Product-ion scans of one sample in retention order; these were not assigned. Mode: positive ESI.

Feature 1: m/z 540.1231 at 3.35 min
201.0568;11
233.0501;8
237.0706;10
307.0603;14
337.1185;8
350.0918;9
351.1234;13
371.0606;9
393.0993;58
397.1309;100
407.1119;44
408.1284;14
411.0755;12
425.1239;99
426.1363;28
435.0989;11
438.0522;11
444.0886;29
453.0104;7
453.0996;46
454.0799;9
455.1010;8
471.0970;18
473.1033;8
481.0869;57
482.0949;22
499.0928;95
500.0984;30

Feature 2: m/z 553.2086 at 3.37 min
110.0733;3
121.0293;5
122.0687;3
122.1089;3
133.0266;13
137.0633;9
145.0247;6
162.0326;6
163.0379;5
164.0416;6
165.0042;4
165.0549;10
178.0291;8
189.0533;9
193.0499;100
194.0568;13
195.0542;3
199.0380;3
202.0240;3
207.0635;4
215.0762;3
217.0511;6
217.0868;3
232.0964;3
259.0941;9
260.0989;6
277.1083;98
380.0866;4

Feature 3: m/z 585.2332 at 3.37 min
133.0312;3
147.0442;3
149.0207;2
163.0395;3
178.0253;7
192.0401;3
193.0505;100
194.0537;11
218.0484;2
259.1017;5
277.1091;27
278.1086;6
309.1355;33
364.2264;2
407.1196;2
553.2170;2

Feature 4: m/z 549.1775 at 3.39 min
106.0796;3
107.0841;3
123.0805;28
133.0292;13
137.0635;7
152.0788;3
165.0916;21
178.0253;7
190.0269;9
191.0295;5
192.0396;4
193.0505;100
194.0552;12
205.0495;3
206.0525;2
217.0524;5
229.0497;3
231.0667;5
233.0456;3
243.0677;2
297.1136;8
298.1082;2
315.1187;5
339.1245;8
340.1248;3
357.1312;18
358.1424;5
549.1779;6

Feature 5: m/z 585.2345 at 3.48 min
133.0312;15
133.0710;4
164.0418;5
165.0562;5
178.0247;6
190.0262;8
193.0491;100
194.0533;5
205.0483;4
259.1005;9
260.0952;7
275.2052;10
277.1086;33
278.1148;6
309.1331;21
310.1469;5
405.1537;11
406.1669;4
423.1798;8
465.1659;11
469.1452;5
507.1642;6
525.1641;7
535.2021;20
536.1974;6
553.1663;5
553.2004;6
585.2368;5

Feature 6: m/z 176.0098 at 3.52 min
86.0038;15
86.9610;6
86.9928;7
91.9769;4
94.8773;4
95.0103;100
96.0122;9
101.0049;4
104.0156;59
104.0765;3
106.9989;6
116.0070;29
118.9460;3
125.0103;24
137.0028;4
146.0061;11
146.0325;2

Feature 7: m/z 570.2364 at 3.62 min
85.0640;4
133.0272;8
161.0601;3
163.0416;3
164.0437;3
165.0546;4
178.0240;2
189.0555;6
190.0293;3
191.0342;5
193.0501;96
194.0513;8
205.0499;3
217.0502;8
231.0996;3
259.0980;11
260.0960;3
277.1082;100
278.1115;9
295.1129;3
361.1672;3
469.1558;8
535.1986;7
553.2114;17
554.2157;6

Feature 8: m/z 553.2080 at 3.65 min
133.0272;10
137.0620;3
165.0538;4
178.0265;5
191.0347;4
192.0403;3
193.0490;84
194.0533;7
217.0472;2
259.0969;2
277.1078;100
278.1110;12
553.2087;4

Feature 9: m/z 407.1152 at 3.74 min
149.0594;3
178.0632;2
203.0366;3
207.0696;2
287.0664;2
291.0679;2
292.0753;2
293.0795;3
307.0737;2
319.0617;4
321.0741;4
334.9424;2
345.0767;2
348.0625;6
349.0717;7
350.0786;4
359.0562;2
363.0862;3
365.0990;2
375.0859;2
376.0959;2
377.0621;10
378.0701;3
379.1219;4
390.1041;2
392.0919;10
393.0955;5
407.1152;100

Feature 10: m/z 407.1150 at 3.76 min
205.0531;3
279.0695;3
292.0740;3
293.0824;2
295.0966;2
304.0744;4
320.0693;4
321.0727;3
331.0552;2
334.0500;2
335.0551;2
345.0782;2
347.0575;3
348.0652;7
349.0738;10
359.0499;2
360.0616;2
363.0899;7
375.0786;3
376.0717;3
377.0685;26
378.0694;4
379.0920;2
389.1119;2
390.1144;3
392.0923;21
393.0982;3
407.1155;100

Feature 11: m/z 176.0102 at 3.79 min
76.9996;7
77.9866;8
86.0027;22
86.9869;8
92.0600;4
94.9303;5
95.0098;100
95.0500;6
96.0087;8
101.9418;6
102.9521;4
104.0150;38
105.0110;6
108.9958;7
113.0213;6
116.0066;81
118.0039;10
125.0126;31
146.0082;8
147.0033;8
152.9967;10

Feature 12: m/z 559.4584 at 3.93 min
81.0704;40
83.0835;17
93.0699;13
95.0869;55
97.0654;18
97.0995;19
109.1026;43
111.1209;15
121.1053;21
123.1166;10
133.1001;17
147.1165;17
149.1338;11
175.1515;12
217.1962;31
235.2079;73
253.2190;26
254.2235;10
271.2279;16
285.2297;10
469.4132;22
470.4109;15
481.2114;13
487.4146;58
488.4161;49
505.4292;100
506.4279;10
523.4373;51

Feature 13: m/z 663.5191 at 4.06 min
71.0826;8
109.0329;8
140.1409;5
145.0677;6
147.0444;5
163.1127;9
184.0624;4
225.2664;6
243.0585;7
257.2032;9
276.8138;4
335.2609;100
336.2274;7
336.2723;27
342.2363;8
351.2452;18
375.0380;5
409.2336;3
420.0774;4
423.1915;7
431.1651;4
475.1939;4
512.3801;5

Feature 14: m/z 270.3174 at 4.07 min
121.0316;3
148.9741;4
153.0179;3
185.0715;5
190.0876;2
270.3177;100

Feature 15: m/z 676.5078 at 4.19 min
347.2379;4
347.7361;2
348.2432;4
348.7465;4
349.2387;100
350.2419;17
351.2540;54
352.2576;5

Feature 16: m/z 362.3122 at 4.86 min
77.0398;13
79.0209;28
111.1159;11
131.0483;6
135.1173;10
152.9524;27
154.9528;8
201.0507;13
212.9024;9
220.8815;6
223.0100;4
236.8825;6
270.8928;9
273.9081;6
280.8729;6
284.2953;100
285.3022;13
298.8935;11
302.3096;8

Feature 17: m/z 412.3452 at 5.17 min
103.0389;4
126.9758;3
140.9578;3
145.0467;10
188.0943;5
240.2378;4
264.2656;3
267.1559;3
282.3160;51
283.3205;7
298.2716;4
298.3062;6
301.9775;2
331.0684;5
337.2914;3
356.9700;8
366.3396;4
370.3240;4
377.2191;4
412.3434;100

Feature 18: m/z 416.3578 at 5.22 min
79.0211;80
79.0518;5
81.0687;5
95.0883;4
97.0323;4
97.0633;4
109.1054;5
121.1045;4
128.1049;5
135.1197;8
153.1360;3
156.1415;4
163.1488;3
170.1509;5
177.1636;3
198.1846;4
212.2020;5
226.2160;4
240.2293;8
254.2509;7
268.2679;4
282.2809;7
303.3053;11
304.3120;6
321.3171;28
338.3460;100
339.3120;3
339.3488;16

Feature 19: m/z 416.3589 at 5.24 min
79.0210;100
80.0223;5
81.0687;3
83.0849;7
86.0587;4
93.0703;5
95.0839;3
97.0680;5
97.0921;3
100.0795;3
107.0858;4
109.1030;3
111.0816;7
121.1032;4
125.1002;3
135.1175;9
163.1493;7
170.1559;3
188.7797;3
195.1785;4
198.1881;4
212.2009;3
268.2668;3
303.3109;14
321.3173;21
322.3222;8
338.3455;77
339.3490;11

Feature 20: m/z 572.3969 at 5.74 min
114.0917;8
162.0318;22
163.0348;2
190.0262;100
191.0297;12
193.0514;6
205.0510;11
282.3180;36
283.3193;6
352.3582;12
502.3502;3
572.3992;28

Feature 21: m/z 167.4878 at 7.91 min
71.9269;9
78.0129;31
79.0039;10
88.0074;17
92.9946;15
93.9928;7
99.9792;9
100.0024;46
100.9863;12
101.9977;100
102.9660;8
102.9963;11
103.9778;18
108.0157;65
108.0771;20
108.1162;10
111.0047;40
116.9681;6
134.9199;21
137.0116;9
137.9270;9
138.0168;9
138.9896;13
139.9142;11
146.9457;10
155.0248;7
155.9550;17
160.9421;11

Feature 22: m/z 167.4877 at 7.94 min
78.0215;14
79.0234;9
87.0208;19
88.0086;8
91.9936;11
92.9492;9
92.9963;17
93.9922;16
97.0197;19
100.0001;100
100.9934;40
102.0020;45
102.9681;16
108.0176;51
108.9970;36
110.0086;10
111.0056;14
112.0154;12
120.9811;10
125.9844;17
133.9612;5
138.0218;25
139.9262;13
148.9113;10
155.0246;26
155.9535;12

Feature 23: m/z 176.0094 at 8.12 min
76.9989;5
77.9939;2
86.0038;31
86.9995;5
93.9635;3
94.9815;2
95.0099;100
95.9994;2
98.9666;4
104.0148;63
116.0049;18
125.0121;11
146.0094;4
147.0050;3

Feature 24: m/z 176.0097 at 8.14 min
80.9940;6
86.0033;28
95.0106;100
95.9979;16
97.0032;4
100.9856;4
103.9696;3
104.0156;51
105.0112;2
115.9743;3
116.0061;20
120.0013;3
125.0113;5
138.9741;2

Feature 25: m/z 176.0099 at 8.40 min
86.0019;6
86.9968;12
95.0093;100
95.9987;10
97.0108;3
104.0147;23
105.8827;3
116.0019;25
117.0055;5
125.0101;11
152.9864;4

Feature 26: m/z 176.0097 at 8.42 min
76.9968;6
77.9758;5
86.0023;18
86.9807;7
95.0099;100
97.0057;3
97.9824;6
104.0137;42
107.9937;4
116.0058;10
116.9942;8
118.9906;7
121.9048;5
125.0100;11
140.9644;4
146.0077;6
157.0732;4
171.0004;4

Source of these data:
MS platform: Maxis II HD Bruker q-TOF
Study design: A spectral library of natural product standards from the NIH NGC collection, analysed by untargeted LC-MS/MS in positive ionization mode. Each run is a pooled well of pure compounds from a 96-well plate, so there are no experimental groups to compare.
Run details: run type: standard; material: 5,7-dihydroxy-2-(4-hydroxyphenyl)chromen-4-one
Title: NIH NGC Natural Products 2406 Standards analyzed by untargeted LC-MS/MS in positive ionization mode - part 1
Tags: Natural Products, NIH, Standards, Spectral libraries, Pure compounds
